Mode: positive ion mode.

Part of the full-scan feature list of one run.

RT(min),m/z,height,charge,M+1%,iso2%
17.15,521.455,1.5e2,-,-,-
17.15,549.484,1.5e2,-,-,-
17.16,566.534,2.4e2,-,-,-
17.16,510.476,1.9e2,-,-,-
17.16,489.360,1.8e2,-,-,-
17.16,571.449,1.7e2,-,-,-
17.16,480.424,1.5e2,-,-,-
17.17,622.591,2.3e2,-,-,-
17.17,656.540,1.8e2,-,-,-
17.17,614.488,2.7e2,-,-,-
17.17,592.552,2.6e2,1,57,-
17.17,700.570,1.6e2,-,-,-
17.18,764.500,6.5e2,-,-,-
17.18,572.448,2.4e2,-,-,-
17.18,419.308,2.2e2,-,-,-
17.18,664.440,1.6e2,-,-,-
17.18,498.381,1.6e2,-,-,-
17.18,485.367,1.5e2,-,-,-
17.19,764.505,6.5e2,1,43,-
17.19,763.483,6.2e2,-,-,-
17.19,750.489,3.5e2,1,63,21
17.19,528.392,2.5e2,-,-,-
17.19,708.484,2.5e2,1,62,-
17.19,615.489,1.9e2,-,-,-
17.19,662.611,1.6e2,-,-,-
17.20,606.564,2.6e2,-,-,-
17.20,694.471,2.5e2,1,58,-
17.20,632.571,2.2e2,-,-,-
17.20,602.536,1.7e2,-,-,-
17.21,663.432,3.4e2,1,45,-
17.21,594.564,2.5e2,-,-,-
17.21,605.553,1.5e2,-,-,-
17.22,618.563,2.3e2,-,-,-
17.22,574.500,1.9e2,-,-,-
17.22,573.451,1.8e2,-,-,-
17.22,560.488,1.8e2,-,-,-
17.22,554.532,1.7e2,-,-,-
17.22,540.520,1.6e2,-,-,-
17.22,620.578,2.5e2,-,-,-
17.22,454.369,2.3e2,-,-,-
17.23,482.411,2.4e2,-,-,-
17.23,552.519,2.3e2,-,-,-
17.23,650.618,1.6e2,-,-,-
17.24,565.517,1.5e2,-,-,-
17.25,580.550,2.3e2,1,52,-
17.25,646.590,2.0e2,-,-,-
17.26,510.474,2.0e2,1,53,-
17.27,590.532,2.2e2,-,-,-
17.27,534.475,2.0e2,-,-,-
17.27,648.606,1.8e2,-,-,-
17.27,537.488,1.6e2,-,-,-
17.28,684.173,6.5e2,1,68,53
17.28,687.170,1.6e2,1,56,29
17.28,445.299,1.6e2,-,-,-
17.28,630.560,1.8e2,-,-,-
17.28,699.189,1.6e2,-,-,-
17.28,598.498,1.4e2,-,-,-
17.29,698.191,2.0e2,-,-,-
17.29,508.459,2.0e2,-,-,-
17.29,634.586,2.0e2,-,-,-
17.29,644.568,1.7e2,-,-,-
17.30,636.605,1.8e2,-,-,-
17.30,520.460,1.8e2,-,-,-
17.30,577.514,1.5e2,-,-,-
17.32,576.518,2.3e2,-,-,-
17.33,606.565,2.4e2,1,60,-
17.33,494.440,1.7e2,-,-,-
17.33,551.502,1.5e2,-,-,-
17.34,628.519,1.7e2,1,65,-
17.34,438.374,1.5e2,-,-,-
17.34,483.403,1.5e2,-,-,-
17.35,552.514,2.3e2,-,-,-
17.35,454.358,1.6e2,-,-,-
17.36,600.483,1.9e2,-,-,-
17.36,485.370,1.5e2,-,-,-
17.37,606.559,2.4e2,-,-,-
17.37,556.433,1.5e2,-,-,-
17.37,531.415,1.5e2,-,-,-
17.38,508.460,1.9e2,-,-,-
17.38,700.575,1.8e2,-,-,-
17.38,860.628,1.7e2,1,61,-
17.38,650.613,1.5e2,-,-,-
17.39,634.591,2.1e2,-,-,-
17.39,636.595,1.8e2,-,-,-
17.39,498.388,1.7e2,-,-,-
17.39,587.476,1.5e2,-,-,-
17.40,816.604,2.0e2,1,54,-
17.41,572.441,2.4e2,-,-,-
17.41,468.396,1.9e2,-,-,-
17.42,538.504,2.4e2,-,-,-
17.42,608.576,2.3e2,-,-,-
17.42,662.613,1.7e2,1,57,-
17.42,549.486,1.5e2,-,-,-
17.42,644.575,1.5e2,-,-,-
17.43,772.579,2.7e2,1,54,25
17.44,646.594,1.7e2,-,-,-
17.44,579.536,1.5e2,-,-,-
17.44,506.444,1.5e2,-,-,-
17.45,792.525,1.3e3,1,54,20
17.45,797.479,7.3e2,1,54,-
